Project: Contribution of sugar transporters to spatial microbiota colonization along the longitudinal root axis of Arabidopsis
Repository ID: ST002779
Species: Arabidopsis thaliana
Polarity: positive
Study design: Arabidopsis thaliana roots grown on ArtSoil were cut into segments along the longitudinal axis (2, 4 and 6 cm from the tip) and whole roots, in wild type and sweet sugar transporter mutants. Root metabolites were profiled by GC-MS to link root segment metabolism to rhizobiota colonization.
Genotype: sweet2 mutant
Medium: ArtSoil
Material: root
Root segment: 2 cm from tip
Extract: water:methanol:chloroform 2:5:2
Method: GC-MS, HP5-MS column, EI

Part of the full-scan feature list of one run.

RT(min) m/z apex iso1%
16.86 93.1 6.8e3 -
16.86 178.1 6.7e3 -
16.86 83.1 6.4e3 -
16.86 136.1 6.2e3 -
16.86 68.1 6.2e3 -
16.86 110.1 6.0e3 -
16.86 94.0 5.7e3 -
16.86 107.0 5.3e3 -
16.86 123.1 5.2e3 -
16.86 220.2 4.9e3 -
16.86 139.1 4.2e3 19
16.86 229.1 4.0e3 25
16.86 124.0 3.8e3 -
16.86 111.1 3.7e3 -
16.86 137.1 3.3e3 -
16.86 122.1 3.2e3 -
16.86 163.1 3.2e3 -
16.86 138.1 3.0e3 -
16.86 201.1 2.7e3 -
16.86 152.1 2.4e3 -
16.86 234.1 2.1e3 -
16.86 352.2 2.0e3 -
16.86 156.0 1.9e3 -
16.86 165.0 1.8e3 -
16.86 215.1 1.8e3 -
16.87 164.1 4.3e3 -
16.87 187.1 2.4e3 -
16.87 177.0 2.3e3 -
16.87 99.0 2.0e3 -
16.87 231.1 1.6e3 -
16.87 125.0 1.9e3 -
16.89 98.0 3.9e3 -
16.89 84.0 3.6e3 -
16.89 199.1 3.4e3 -
16.89 222.2 4.0e3 -
16.89 264.2 3.6e3 -
16.89 180.1 2.0e3 -
16.89 354.2 1.8e3 -
16.90 185.0 3.2e3 -
16.90 70.0 1.7e3 -
16.91 160.1 2.8e3 -
16.91 218.1 2.6e3 -
16.91 72.0 2.4e3 -
16.92 67.1 1.4e4 -
16.92 81.1 1.3e4 -
16.92 80.1 1.2e4 -
16.92 107.1 1.1e4 -
16.92 91.0 1.1e4 -
16.92 131.0 1.0e4 -
16.92 94.1 9.8e3 -
16.92 121.1 9.3e3 -
16.92 133.0 7.1e3 -
16.92 122.1 6.9e3 -
16.92 150.1 4.4e3 -
16.92 134.0 3.6e3 -
16.92 146.0 3.0e3 -
16.92 350.2 3.0e3 32
16.92 106.1 2.8e3 -
16.92 118.0 2.7e3 -
16.92 61.0 2.5e3 -
16.92 175.0 2.3e3 -
16.92 204.0 2.3e3 -
16.92 192.1 2.2e3 -
16.92 162.1 2.1e3 -
16.92 178.1 1.8e3 -
16.92 89.0 1.8e3 -
16.92 335.2 1.3e4 28
16.92 149.1 1.3e4 -
16.92 135.1 1.0e4 -
16.92 145.0 9.8e3 -
16.92 136.1 6.6e3 -
16.92 105.1 6.5e3 -
16.92 119.0 5.9e3 -
16.92 173.1 5.3e3 -
16.92 163.1 5.3e3 -
16.92 66.0 4.7e3 -
16.92 130.0 3.6e3 -
16.92 171.0 3.1e3 -
16.92 159.0 3.0e3 -
16.92 164.1 3.0e3 -
16.92 92.0 2.9e3 -
16.92 161.1 2.8e3 -
16.92 143.0 2.8e3 -
16.92 120.0 2.4e3 -
16.92 177.1 2.3e3 -
16.92 321.1 2.0e3 29
16.92 101.0 1.7e3 -
16.92 176.0 1.6e3 -
16.92 132.0 4.5e3 -
16.92 116.0 2.8e3 -
16.92 85.0 2.1e3 -
16.93 339.3 1.3e4 -
16.94 180.1 2.0e3 -
16.96 262.1 2.5e3 -
16.97 217.1 6.7e3 -
16.97 103.0 4.0e3 -
16.97 189.0 2.3e3 -
16.97 394.2 2.1e3 -
16.97 305.1 1.8e3 -
16.97 364.1 3.3e3 40
16.97 393.1 1.8e3 -
16.97 219.0 1.6e3 -
16.98 221.1 2.5e3 -
16.99 372.2 3.2e3 -
17.05 68.1 5.5e3 -
17.05 286.2 2.5e3 32
17.05 158.0 1.6e3 -
17.05 61.0 1.3e4 9
17.05 89.0 1.3e4 -
17.05 99.1 1.2e4 -
17.05 112.1 1.2e4 -
17.05 70.1 1.1e4 -
17.05 255.1 9.8e3 24
17.05 121.1 7.4e3 17
17.05 154.1 7.3e3 -
17.05 82.1 7.3e3 -
17.05 355.3 7.1e3 -
17.05 96.1 7.0e3 -
17.05 157.1 7.0e3 -
17.05 107.1 6.9e3 -
17.05 101.0 6.4e3 -
17.05 223.2 5.9e3 -
17.05 115.0 5.7e3 -
17.05 123.1 5.5e3 -
17.05 91.0 5.3e3 -
17.05 126.0 5.0e3 -
17.05 86.0 4.6e3 -
17.05 168.1 4.3e3 -
17.05 87.0 4.3e3 -
17.05 139.1 4.1e3 -
17.05 189.1 3.4e3 -
17.05 110.0 3.1e3 -
17.05 153.1 3.0e3 -
17.05 163.1 2.8e3 -
17.05 141.0 2.7e3 -
17.05 106.0 2.3e3 -
17.05 90.0 2.2e3 -
17.05 124.1 2.2e3 -
17.05 267.1 2.1e3 -
17.05 94.0 2.0e3 -
17.05 108.1 2.0e3 -
17.05 219.0 1.9e3 -
17.05 175.0 1.8e3 -
17.05 265.1 1.6e3 -
17.05 238.2 1.6e3 -
17.05 182.0 1.6e3 -
17.05 138.0 1.6e3 -
17.06 109.1 1.4e4 -
17.06 85.1 1.4e4 -
17.06 241.1 1.4e4 -
17.06 105.0 1.3e4 -
17.06 215.1 1.3e4 26
17.06 188.1 1.2e4 -
17.06 327.2 1.1e4 34
17.06 135.1 1.0e4 15
17.06 199.1 8.6e3 -
17.06 173.1 8.3e3 -
17.06 229.1 8.1e3 -
17.06 311.2 8.0e3 34
17.06 93.0 7.5e3 -
17.06 285.2 7.3e3 -
17.06 213.1 7.0e3 23
17.06 125.1 7.0e3 -
17.06 203.1 6.8e3 -
17.06 174.1 6.8e3 -
17.06 283.2 6.6e3 22
17.06 244.1 6.5e3 -
17.06 269.2 5.9e3 -
17.06 339.2 4.8e3 -
17.06 113.0 4.6e3 -
17.06 210.1 4.1e3 -
17.06 167.1 3.3e3 -
17.06 80.0 2.9e3 -
17.06 140.1 2.6e3 -
17.06 88.0 2.6e3 -
17.06 266.2 2.4e3 -
17.06 237.1 2.4e3 -
17.06 224.1 2.0e3 -
17.06 325.2 1.9e3 -
17.06 177.0 1.8e3 -
17.06 102.0 1.8e3 -
17.06 114.0 1.7e3 -
17.06 66.1 2.4e3 -
17.08 291.1 4.1e3 33
17.09 433.2 2.8e3 -
17.09 306.1 2.1e3 -
17.09 191.1 1.2e4 23
17.09 217.1 8.1e3 -
17.09 398.1 7.8e3 39
17.09 204.1 6.6e3 -
17.09 270.1 5.6e3 -
17.09 318.1 5.4e3 -
17.09 181.0 3.5e3 -
17.09 497.1 3.2e3 41
17.09 225.0 3.1e3 -
17.09 383.1 2.6e3 31
17.09 389.1 2.3e3 38
17.09 205.0 2.2e3 -
17.09 381.1 1.7e3 36
17.09 333.1 1.6e3 32
